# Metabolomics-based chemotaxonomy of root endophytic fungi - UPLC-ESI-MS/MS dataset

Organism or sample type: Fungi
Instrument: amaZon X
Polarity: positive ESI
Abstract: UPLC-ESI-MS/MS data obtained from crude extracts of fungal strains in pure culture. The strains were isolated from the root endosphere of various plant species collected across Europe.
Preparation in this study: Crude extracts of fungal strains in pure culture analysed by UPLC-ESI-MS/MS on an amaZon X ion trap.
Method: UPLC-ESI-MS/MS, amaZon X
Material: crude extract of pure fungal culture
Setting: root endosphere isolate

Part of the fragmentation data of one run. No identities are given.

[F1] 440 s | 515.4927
#m/z | I(rel)
201.050 | 100
293.179 | 67
471.260 | 34
355.140 | 31
294.139 | 12
472.293 | 11
311.141 | 10
356.158 | 10
202.100 | 9
312.107 | 6
497.021 | 5
473.268 | 5
412.209 | 4
468.069 | 3
311.300 | 3
331.835 | 3
337.364 | 2

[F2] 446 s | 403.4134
#m/z | I(rel)
367.114 | 100
327.104 | 90
341.111 | 84
271.055 | 44
347.092 | 39
359.118 | 29
285.068 | 25
368.116 | 25
328.101 | 18
385.116 | 18
342.118 | 16
311.086 | 15
287.122 | 10
283.131 | 9
384.204 | 9
272.028 | 7
348.111 | 7
313.109 | 7
231.105 | 7
323.053 | 6
328.995 | 6
299.112 | 6
386.160 | 6
227.066 | 5
383.112 | 5
267.169 | 5
286.058 | 4
277.108 | 4
303.028 | 4
325.149 | 4
253.106 | 3
284.127 | 3
295.052 | 3
312.066 | 3
255.138 | 3
331.236 | 3

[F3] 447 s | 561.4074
#m/z | I(rel)
247.052 | 100
543.222 | 30
542.220 | 21
515.190 | 12
514.055 | 12
517.183 | 10
544.171 | 10
516.130 | 9
484.105 | 7
518.146 | 7
356.071 | 6
248.022 | 6
486.074 | 5
215.032 | 5
512.248 | 5
502.065 | 5
497.130 | 5
544.339 | 5
543.932 | 4
357.027 | 4
369.159 | 4
442.944 | 4
508.179 | 4
535.806 | 4
519.172 | 4
511.053 | 4
527.006 | 4
538.676 | 4
507.123 | 4
495.247 | 4
526.105 | 4
525.167 | 4
245.096 | 3
293.106 | 3
336.048 | 3
439.023 | 3

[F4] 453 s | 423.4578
#m/z | I(rel)
243.118 | 100
405.227 | 68
325.156 | 55
283.129 | 50
181.150 | 21
197.109 | 19
265.108 | 19
311.205 | 17
225.142 | 16
215.104 | 15
367.183 | 15
353.226 | 14
173.127 | 14
244.109 | 13
341.218 | 13
326.163 | 12
387.233 | 12
223.114 | 12
241.085 | 11
335.242 | 11
321.170 | 11
406.205 | 11
408.234 | 10
309.168 | 9
377.327 | 9
285.193 | 8
339.175 | 8
313.118 | 8
295.214 | 7
189.107 | 7
284.133 | 7
237.165 | 7
293.172 | 7
349.275 | 6
171.154 | 6
239.134 | 6

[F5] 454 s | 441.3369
#m/z | I(rel)
423.259 | 100
422.212 | 28
424.244 | 24
393.248 | 23
405.279 | 17
353.199 | 15
411.243 | 15
365.173 | 12
267.152 | 12
283.153 | 12
293.212 | 11
421.185 | 10
406.289 | 9
285.107 | 8
377.223 | 7
323.149 | 6
404.165 | 6
352.193 | 6
265.121 | 6
311.141 | 5
371.166 | 5
412.264 | 5
294.232 | 5
351.097 | 5
263.064 | 5
227.049 | 5
397.111 | 4
299.101 | 4
335.182 | 4
284.173 | 4
339.236 | 4
341.160 | 4
281.147 | 4
289.165 | 4
379.215 | 4
308.250 | 4

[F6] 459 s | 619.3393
#m/z | I(rel)
506.254 | 100
507.216 | 26
393.201 | 25
394.238 | 11
591.314 | 5
322.213 | 5
478.251 | 4
600.176 | 3
599.210 | 2

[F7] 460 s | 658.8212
#m/z | I(rel)
640.214 | 100
641.148 | 38
631.343 | 13
580.191 | 11
642.194 | 9
518.330 | 6
613.347 | 5
622.165 | 4
562.210 | 4
581.164 | 4
412.175 | 4
500.316 | 4
632.302 | 3
598.234 | 3
519.321 | 3
614.423 | 2
623.150 | 2

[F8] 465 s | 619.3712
#m/z | I(rel)
506.269 | 100
393.204 | 27
507.244 | 22
600.202 | 10
322.165 | 9
394.216 | 8
601.225 | 6
591.309 | 4
478.206 | 3
209.140 | 3
602.248 | 3
508.109 | 2
323.129 | 2

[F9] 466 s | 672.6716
#m/z | I(rel)
654.236 | 100
636.205 | 37
655.190 | 36
637.202 | 18
618.214 | 16
412.241 | 11
656.178 | 8
619.188 | 6
638.211 | 4
413.249 | 3
394.191 | 3
608.222 | 2
626.232 | 2
430.235 | 2

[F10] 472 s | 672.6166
#m/z | I(rel)
654.225 | 100
636.208 | 65
655.174 | 41
618.216 | 27
637.210 | 21
412.208 | 15
619.209 | 14
656.173 | 8
413.222 | 4
620.216 | 3
638.207 | 3
608.243 | 3
430.201 | 2
266.053 | 2
394.204 | 2

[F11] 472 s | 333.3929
#m/z | I(rel)
315.146 | 100
297.155 | 27
287.176 | 17
316.125 | 14
269.196 | 11
298.141 | 7
288.127 | 5
270.188 | 4
251.142 | 4
253.213 | 3
259.147 | 3
121.132 | 3
159.108 | 2

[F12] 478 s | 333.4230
#m/z | I(rel)
315.121 | 100
297.154 | 33
287.168 | 25
269.161 | 14
316.158 | 10
241.147 | 6
279.165 | 5
253.202 | 5
298.153 | 3
285.042 | 3
314.301 | 3
288.133 | 2
191.163 | 2
189.158 | 2
303.100 | 2

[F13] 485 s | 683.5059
#m/z | I(rel)
369.119 | 100
646.317 | 91
663.244 | 69
647.289 | 39
351.108 | 36
664.200 | 31
370.121 | 21
665.225 | 19
666.307 | 15
645.274 | 15
648.287 | 9
628.289 | 8
352.144 | 6
371.115 | 6
639.279 | 5
629.350 | 4
664.348 | 4
349.131 | 4
665.695 | 4
627.233 | 3
663.713 | 3
353.019 | 3
619.277 | 2
333.121 | 2
536.280 | 2
656.123 | 2
628.998 | 2
637.258 | 2

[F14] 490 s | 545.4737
#m/z | I(rel)
231.048 | 100
501.248 | 43
293.145 | 27
199.023 | 15
502.204 | 12
232.010 | 8
513.165 | 7
294.138 | 6
514.192 | 5
446.033 | 4
355.131 | 3
526.263 | 2

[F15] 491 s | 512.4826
#m/z | I(rel)
348.023 | 100
494.155 | 75
366.020 | 47
302.022 | 45
288.037 | 35
330.029 | 30
495.150 | 27
312.051 | 25
269.994 | 18
196.010 | 13
349.021 | 12
306.026 | 12
212.017 | 9
312.979 | 9
334.071 | 8
259.990 | 7
302.990 | 7
366.993 | 7
283.991 | 7
256.059 | 6
466.155 | 6
364.001 | 6
193.944 | 6
496.139 | 6
293.133 | 6
331.024 | 5
306.978 | 5
274.020 | 5
470.218 | 5
350.046 | 5
294.078 | 5
271.059 | 4
150.084 | 4
244.064 | 4
241.952 | 4
496.330 | 4

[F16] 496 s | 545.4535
#m/z | I(rel)
231.057 | 100
501.242 | 48
293.130 | 32
513.169 | 12
199.007 | 11
294.162 | 10
502.190 | 9
232.023 | 9
526.164 | 8
446.076 | 6
355.175 | 5
527.221 | 3
470.205 | 3
337.141 | 2
311.191 | 2
528.161 | 2
457.897 | 2

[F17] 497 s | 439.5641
#m/z | I(rel)
421.233 | 100
403.250 | 25
422.276 | 24
420.195 | 17
351.190 | 13
297.110 | 11
369.176 | 10
267.162 | 9
423.252 | 9
281.099 | 8
311.153 | 8
404.201 | 7
309.112 | 7
393.243 | 7
325.159 | 6
333.190 | 6
295.121 | 6
173.150 | 6
337.262 | 5
385.191 | 5
293.139 | 5
323.222 | 5
343.154 | 5
313.138 | 5
341.161 | 5
279.140 | 5
365.196 | 5
253.101 | 5
229.115 | 5
409.272 | 4
307.204 | 4
357.190 | 4
395.148 | 4
379.326 | 4
327.164 | 4
231.051 | 4

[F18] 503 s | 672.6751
#m/z | I(rel)
654.228 | 100
428.183 | 39
636.215 | 38
655.172 | 35
637.205 | 21
446.193 | 12
429.186 | 9
410.148 | 6
656.159 | 5
638.242 | 4
447.145 | 4
430.157 | 4
618.191 | 3
619.218 | 3
282.013 | 3

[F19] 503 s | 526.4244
#m/z | I(rel)
508.143 | 100
236.015 | 86
364.172 | 65
382.200 | 45
490.161 | 44
509.183 | 34
190.055 | 25
380.082 | 24
510.139 | 21
204.074 | 20
362.042 | 20
365.082 | 17
326.027 | 16
237.011 | 13
208.006 | 13
378.064 | 12
260.071 | 12
327.009 | 9
491.155 | 9
270.072 | 8
176.001 | 8
344.098 | 8
307.987 | 8
492.180 | 8
210.015 | 8
354.098 | 8
383.099 | 8
404.071 | 7
414.031 | 7
497.229 | 7
360.048 | 6
363.072 | 6
298.044 | 6
466.235 | 6
316.055 | 5
218.070 | 5

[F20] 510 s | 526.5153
#m/z | I(rel)
508.171 | 100
364.146 | 85
235.996 | 74
382.157 | 42
509.238 | 27
190.022 | 27
326.002 | 27
204.056 | 21
365.179 | 16
234.077 | 15
362.065 | 15
208.069 | 15
344.043 | 14
236.991 | 12
380.021 | 12
490.221 | 12
404.141 | 11
414.086 | 11
270.090 | 8
484.094 | 8
354.158 | 7
378.087 | 7
218.030 | 7
260.026 | 7
176.082 | 6
297.970 | 6
504.051 | 6
510.132 | 6
336.175 | 5
480.198 | 5
284.019 | 5
383.128 | 5
507.130 | 5
507.581 | 5
484.999 | 5
338.231 | 4

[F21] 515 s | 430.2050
#m/z | I(rel)
412.165 | 100
413.156 | 22
410.174 | 13
282.031 | 9
394.182 | 6
411.177 | 6
264.056 | 5
266.035 | 5
218.040 | 3
250.037 | 2

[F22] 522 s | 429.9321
#m/z | I(rel)
412.189 | 100
413.172 | 28
410.247 | 12
282.040 | 7
394.220 | 7
266.044 | 5
411.228 | 4
395.143 | 3
283.069 | 2
218.021 | 2
264.005 | 2

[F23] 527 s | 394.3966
#m/z | I(rel)
136.110 | 100
231.111 | 21
366.174 | 20
204.040 | 13
259.080 | 10
119.074 | 10
376.131 | 9
367.143 | 7
233.117 | 7
137.065 | 6
232.125 | 4
377.174 | 4
277.137 | 4
205.132 | 3
272.141 | 3
161.099 | 3

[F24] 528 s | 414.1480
#m/z | I(rel)
394.125 | 100
395.137 | 71
396.178 | 33
290.159 | 14
226.001 | 10
208.045 | 7
397.121 | 6
268.025 | 5
190.063 | 5
292.085 | 5
266.114 | 4
291.167 | 3
378.261 | 3
354.156 | 3
302.107 | 3
250.090 | 2

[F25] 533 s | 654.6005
#m/z | I(rel)
636.203 | 100
637.154 | 30
618.180 | 23
619.198 | 8
638.188 | 8
600.187 | 2
369.239 | 2

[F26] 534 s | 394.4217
#m/z | I(rel)
136.097 | 100
231.105 | 21
277.105 | 15
204.044 | 14
366.205 | 13
376.187 | 11
232.979 | 9
259.073 | 7
278.217 | 6
119.079 | 6
230.054 | 5
137.104 | 5
232.037 | 5
350.230 | 5
378.197 | 4
247.984 | 3
120.099 | 3
186.803 | 3
162.066 | 3
367.286 | 3
254.000 | 3
269.209 | 2
252.928 | 2
150.178 | 2
248.966 | 2

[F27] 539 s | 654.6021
#m/z | I(rel)
636.182 | 100
637.168 | 37
618.180 | 23
619.182 | 10
638.207 | 6
600.230 | 3
620.173 | 3

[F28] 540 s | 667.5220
#m/z | I(rel)
353.061 | 100
335.074 | 74
354.064 | 17
623.291 | 15
648.323 | 8
336.031 | 8
355.120 | 7
624.264 | 6
649.294 | 4
625.265 | 3
356.167 | 3
650.237 | 2
649.029 | 2

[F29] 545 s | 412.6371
#m/z | I(rel)
394.160 | 100
395.161 | 26
378.222 | 10
290.153 | 8
232.048 | 3
396.225 | 3

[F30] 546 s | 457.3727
#m/z | I(rel)
331.172 | 100
313.206 | 49
439.209 | 20
314.196 | 15
332.187 | 14
438.238 | 5
440.218 | 4
334.051 | 4
421.250 | 3
285.271 | 3
419.194 | 2

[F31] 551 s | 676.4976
#m/z | I(rel)
658.197 | 100
640.193 | 45
659.162 | 39
641.172 | 22
660.205 | 10
642.118 | 5
434.165 | 4
514.186 | 2

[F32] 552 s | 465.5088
#m/z | I(rel)
446.209 | 100
406.146 | 90
449.256 | 73
343.008 | 49
448.224 | 35
447.223 | 33
277.188 | 25
393.320 | 21
341.007 | 21
429.022 | 19
338.968 | 17
450.226 | 17
307.134 | 17
328.002 | 16
385.383 | 16
275.004 | 15
421.180 | 15
368.072 | 14
291.111 | 14
320.081 | 14
429.227 | 13
437.097 | 12
409.155 | 11
299.991 | 10
327.043 | 10
353.240 | 10
325.906 | 10
361.086 | 10
333.167 | 9
405.210 | 9
411.299 | 9
365.205 | 9
179.058 | 8
329.211 | 8
337.816 | 8
295.141 | 8

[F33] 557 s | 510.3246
#m/z | I(rel)
492.190 | 100
310.037 | 68
364.164 | 43
346.073 | 27
493.200 | 24
236.053 | 21
474.219 | 20
388.129 | 13
328.092 | 13
362.134 | 13
296.107 | 12
311.028 | 11
398.157 | 10
190.097 | 9
234.056 | 9
314.093 | 8
356.195 | 8
365.145 | 7
389.109 | 7
494.230 | 7
208.076 | 6
456.146 | 6
332.066 | 6
347.049 | 5
329.079 | 5
382.168 | 5
475.223 | 5
399.101 | 5
338.251 | 4
204.050 | 4
191.054 | 4
282.062 | 4
320.070 | 4
302.051 | 4
383.123 | 4
491.269 | 4

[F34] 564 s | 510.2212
#m/z | I(rel)
490.189 | 100
344.061 | 61
492.170 | 51
364.161 | 45
362.082 | 44
493.221 | 35
472.204 | 27
491.224 | 26
326.050 | 23
382.131 | 23
236.065 | 21
316.082 | 20
310.025 | 17
189.047 | 15
396.084 | 15
360.055 | 14
389.051 | 13
328.065 | 12
386.089 | 12
462.153 | 12
298.008 | 12
308.030 | 12
300.014 | 11
345.058 | 11
475.289 | 10
312.084 | 10
280.005 | 10
448.135 | 10
330.039 | 10
383.189 | 10
480.195 | 9
190.063 | 9
457.210 | 8
284.112 | 8
398.170 | 8
494.226 | 8

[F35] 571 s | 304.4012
#m/z | I(rel)
212.240 | 100
284.253 | 97
285.257 | 23
286.246 | 13
213.141 | 12
242.215 | 9
257.279 | 9
267.265 | 8
261.251 | 7
280.893 | 6
227.145 | 5
105.091 | 5
200.122 | 5
286.976 | 5
302.300 | 4
287.146 | 4
268.137 | 4
256.321 | 4
197.128 | 3
179.960 | 3
250.116 | 3
188.866 | 3
199.115 | 3
195.212 | 3
226.053 | 3
245.130 | 2
276.732 | 2
185.148 | 2
122.116 | 2

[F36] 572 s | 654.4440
#m/z | I(rel)
636.187 | 100
428.208 | 86
637.182 | 37
618.200 | 27
429.195 | 21
446.186 | 16
410.167 | 13
638.189 | 10
607.055 | 8
619.227 | 8
635.241 | 7
282.062 | 6
411.174 | 5
634.216 | 4
447.170 | 2

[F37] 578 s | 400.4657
#m/z | I(rel)
382.182 | 100
236.029 | 29
383.174 | 24
364.218 | 13
190.044 | 7
204.073 | 5
365.193 | 5
237.020 | 4
208.070 | 2

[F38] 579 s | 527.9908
#m/z | I(rel)
492.237 | 100
508.258 | 97
510.182 | 81
509.250 | 35
493.212 | 35
511.180 | 25
346.096 | 6
412.167 | 4
362.158 | 2
347.095 | 2
344.069 | 2

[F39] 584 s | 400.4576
#m/z | I(rel)
382.197 | 100
236.030 | 23
383.181 | 19
364.139 | 13
204.031 | 5
190.025 | 5
237.091 | 3
365.153 | 3

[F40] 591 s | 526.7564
#m/z | I(rel)
508.220 | 100
509.239 | 33
510.207 | 15
492.190 | 13
511.236 | 8
362.093 | 2
